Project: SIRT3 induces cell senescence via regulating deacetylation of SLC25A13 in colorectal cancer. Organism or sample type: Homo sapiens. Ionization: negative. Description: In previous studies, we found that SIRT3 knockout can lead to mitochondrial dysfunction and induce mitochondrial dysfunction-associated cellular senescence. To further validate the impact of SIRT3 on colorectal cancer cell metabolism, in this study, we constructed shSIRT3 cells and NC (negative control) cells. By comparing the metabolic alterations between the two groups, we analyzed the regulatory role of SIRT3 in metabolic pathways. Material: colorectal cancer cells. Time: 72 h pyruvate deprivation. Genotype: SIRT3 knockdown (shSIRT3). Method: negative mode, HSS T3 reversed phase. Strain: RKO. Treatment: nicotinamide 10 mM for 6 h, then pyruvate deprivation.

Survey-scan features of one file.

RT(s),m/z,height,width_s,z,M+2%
259,209.832,4.8e5,53,-,-
259,187.872,3.0e5,60,-,-
260,207.835,1.4e6,55,-,-
260,215.867,1.1e6,59,-,-
260,221.901,7.0e5,238,-,-
260,258.915,4.9e5,78,-,-
260,303.082,2.6e5,16,-,-
261,180.898,9.6e5,80,-,-
261,217.864,6.8e5,60,-,-
261,511.790,4.7e5,215,1,-
261,96.836,1.9e5,9,-,-
263,210.062,2.3e5,15,-,-
264,117.017,2.1e6,125,-,-
264,116.033,1.3e6,85,-,-
264,170.869,3.1e5,64,-,-
264,99.043,2.2e5,241,-,-
264,124.893,2.0e5,66,-,-
265,122.892,6.5e5,66,-,-
265,182.895,3.2e5,81,-,-
265,165.059,3.0e5,13,-,-
266,146.044,3.0e5,40,-,-
266,236.929,2.2e5,66,-,-
266,159.858,1.9e5,53,-,-
267,190.070,7.7e5,33,-,-
267,126.879,2.0e5,56,-,-
271,134.045,1.8e6,17,-,-
271,297.826,2.9e5,75,-,-
273,216.875,6.6e5,70,-,-
273,141.911,2.1e5,72,-,-
274,225.896,1.2e6,77,-,-
274,124.889,1.9e5,64,-,-
275,207.917,8.7e5,87,-,-
275,123.945,7.9e5,220,-,-
275,197.888,4.9e5,76,-,-
275,227.893,4.3e5,68,-,-
275,349.866,3.0e5,80,-,-
275,136.908,2.7e5,73,-,-
275,305.859,1.9e5,77,-,-
277,197.901,7.0e5,76,-,-
277,199.898,2.2e5,77,-,-
278,224.825,3.2e5,58,-,-
279,102.947,3.3e5,220,-,-
279,157.861,2.7e5,62,-,-
283,260.022,2.6e5,28,-,-
284,347.038,7.5e5,65,-,-
284,312.108,2.8e5,28,-,-
285,188.931,4.0e5,220,-,-
286,146.937,1.4e6,240,-,-
287,241.898,7.6e5,63,-,-
287,336.857,5.0e5,80,-,-
287,338.858,3.4e5,80,-,-
287,188.091,2.7e5,36,-,-
287,308.863,2.6e5,80,-,-
288,243.898,3.9e5,64,-,-
288,235.119,3.3e5,17,-,-
288,223.898,2.5e5,202,-,-
292,125.034,1.5e6,21,1,-
292,96.836,2.0e5,12,-,-
293,236.078,2.1e5,22,-,-
293,191.931,2.0e5,170,-,-
294,214.878,1.8e6,79,1,-
294,219.076,2.6e5,20,-,-
296,103.918,1.3e6,46,-,-
296,218.065,2.1e5,17,-,-
298,292.139,4.7e5,40,-,-
298,224.907,4.1e5,70,-,-
302,134.045,1.8e6,34,-,-
302,103.918,1.2e6,28,-,-
304,202.107,1.9e5,65,-,-
306,146.964,6.6e5,77,-,-
312,101.023,1.9e6,34,-,-
312,134.045,1.8e6,12,-,-
312,131.033,7.4e5,15,-,-
312,698.076,1.9e5,20,-,-
313,540.051,1.6e6,23,1,5
316,131.033,7.2e5,4,-,-
317,96.836,2.1e5,6,-,-
322,101.022,1.8e6,10,-,-
322,214.071,2.6e5,18,-,-
325,687.042,3.7e5,22,-,-
325,160.006,2.9e5,21,-,-
326,362.049,8.8e5,71,-,-
328,103.918,8.9e5,4,-,-
329,96.958,8.0e5,160,-,-
329,611.101,5.4e5,15,-,-
330,614.141,1.9e6,15,-,-
330,322.070,1.6e6,16,1,-
330,637.598,1.4e6,13,2,-
330,354.060,1.1e6,16,1,-
330,669.057,7.0e5,17,1,18
330,649.091,6.9e5,15,-,-
330,611.091,5.9e5,16,-,-
330,664.557,5.8e5,15,-,-
330,668.063,5.1e5,19,-,-
330,917.217,4.4e5,9,2,-
330,663.063,3.7e5,12,-,-
330,700.030,3.5e5,21,-,-
330,635.122,3.0e5,17,-,-
330,666.561,2.5e5,15,-,-
330,288.082,2.4e5,13,-,-
